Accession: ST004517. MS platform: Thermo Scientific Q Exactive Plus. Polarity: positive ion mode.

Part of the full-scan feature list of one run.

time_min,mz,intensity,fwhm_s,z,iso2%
9.50,663.8939,9.7e5,6,2,-
9.50,437.2563,9.0e5,4,3,-
9.50,655.3803,5.6e5,5,2,-
9.50,501.7869,5.4e5,5,2,-
9.50,473.6431,4.7e5,3,3,-
9.51,454.2829,3.8e6,6,3,-
9.51,444.2674,4.7e5,6,3,-
9.54,451.6040,5.4e5,4,-,-
9.54,445.9286,4.6e5,3,3,-
9.56,668.3470,4.3e6,5,1,9
9.56,651.3208,5.8e5,6,1,-
9.57,222.1849,5.6e5,5,1,-
9.58,461.9474,4.1e6,4,3,-
9.58,709.4436,3.5e6,4,2,-
9.58,700.9304,1.2e6,4,2,-
9.58,488.3178,7.4e5,2,3,-
9.58,692.4171,6.5e5,4,2,-
9.58,373.2730,4.9e5,4,1,-
9.58,685.9071,4.7e5,6,2,-
9.60,468.9584,4.2e6,6,3,-
9.60,457.6074,1.4e6,5,3,-
9.60,694.4203,1.4e6,6,2,-
9.60,463.2829,1.4e6,6,3,-
9.60,451.9321,9.6e5,6,3,-
9.60,458.9429,6.0e5,7,3,-
9.61,538.8235,2.2e6,4,2,-
9.61,530.3102,1.1e6,4,2,-
9.62,532.3133,1.1e6,8,2,-
9.62,466.2790,6.1e5,3,-,-
9.65,722.9437,7.9e5,4,2,-
9.65,714.4301,4.3e5,4,2,-
9.66,476.6229,4.1e6,4,3,-
9.66,731.4568,2.2e6,4,2,-
9.66,503.3285,4.4e5,3,-,-
9.68,483.6337,4.2e6,7,3,-
9.68,477.9583,1.6e6,6,3,-
9.68,472.2827,1.5e6,5,3,-
9.68,466.6073,1.1e6,5,3,-
9.68,716.4335,9.8e5,6,2,-
9.69,473.6181,7.1e5,7,3,-
9.70,712.3732,4.3e6,4,1,10
9.70,570.3083,3.7e6,4,1,5
9.70,560.8366,2.2e6,4,2,-
9.70,552.3230,1.2e6,4,2,-
9.70,695.3469,6.0e5,4,1,-
9.70,480.9545,5.3e5,4,-,-
9.70,682.3267,5.1e5,11,1,-
9.70,475.2793,4.6e5,3,3,-
9.72,130.0649,3.0e6,5,-,-
9.72,88.0756,2.3e6,31,-,-
9.72,554.3266,1.1e6,6,2,-
9.73,753.4700,1.7e6,3,2,-
9.73,407.2431,5.3e5,4,2,-
9.73,744.9569,5.1e5,3,2,-
9.74,498.3090,4.1e6,6,3,-
9.74,738.4465,7.3e5,6,2,-
9.74,343.1909,4.8e5,4,2,-
9.76,492.6337,1.6e6,6,3,-
9.76,486.9583,1.5e6,5,3,-
9.76,481.2837,1.1e6,6,3,-
9.76,488.2934,7.6e5,7,3,-
9.77,495.6300,6.0e5,3,-,-
9.78,489.9546,4.5e5,4,3,-
9.80,582.8494,1.7e6,4,2,-
9.80,775.4829,1.4e6,4,2,-
9.80,574.3363,8.7e5,4,2,-
9.81,505.9735,3.8e6,4,3,-
9.82,512.9843,3.9e6,6,3,-
9.82,756.3992,3.6e6,4,1,11
9.82,507.3089,1.6e6,6,3,-
9.82,501.6332,1.5e6,5,3,-
9.82,495.9584,1.1e6,6,3,-
9.82,576.3394,1.0e6,6,2,-
9.82,502.9685,8.1e5,6,3,-
9.82,739.3729,5.3e5,4,1,-
9.82,760.4594,4.6e5,6,2,-
9.84,432.1855,5.1e5,4,1,-
9.84,510.3051,4.9e5,4,-,-
9.85,373.2731,6.3e5,6,1,-
9.87,429.2561,6.3e5,3,2,-
9.88,520.6488,4.3e6,4,3,-
9.88,797.4959,9.3e5,4,2,-
9.89,613.3757,4.3e6,3,2,-
9.89,527.6596,3.8e6,6,3,-
9.89,604.8625,1.7e6,3,2,-
9.89,516.3088,1.6e6,5,3,-
9.89,521.9843,1.6e6,6,3,-
9.89,442.3154,1.3e6,4,1,-
9.89,510.6336,1.2e6,5,3,-
9.89,596.3492,1.1e6,3,2,-
9.89,371.2575,8.6e5,3,1,-
9.89,365.2039,8.3e5,4,2,-
9.89,389.2679,7.4e5,3,1,-
9.91,598.3525,8.9e5,6,2,-
9.91,517.6438,8.1e5,7,3,-
9.91,521.3936,5.0e5,3,-,-
9.92,524.9804,4.4e5,4,-,-
9.93,819.5092,9.2e5,4,2,-
9.95,535.3242,3.6e6,4,3,-
9.95,800.4256,3.0e6,4,1,12
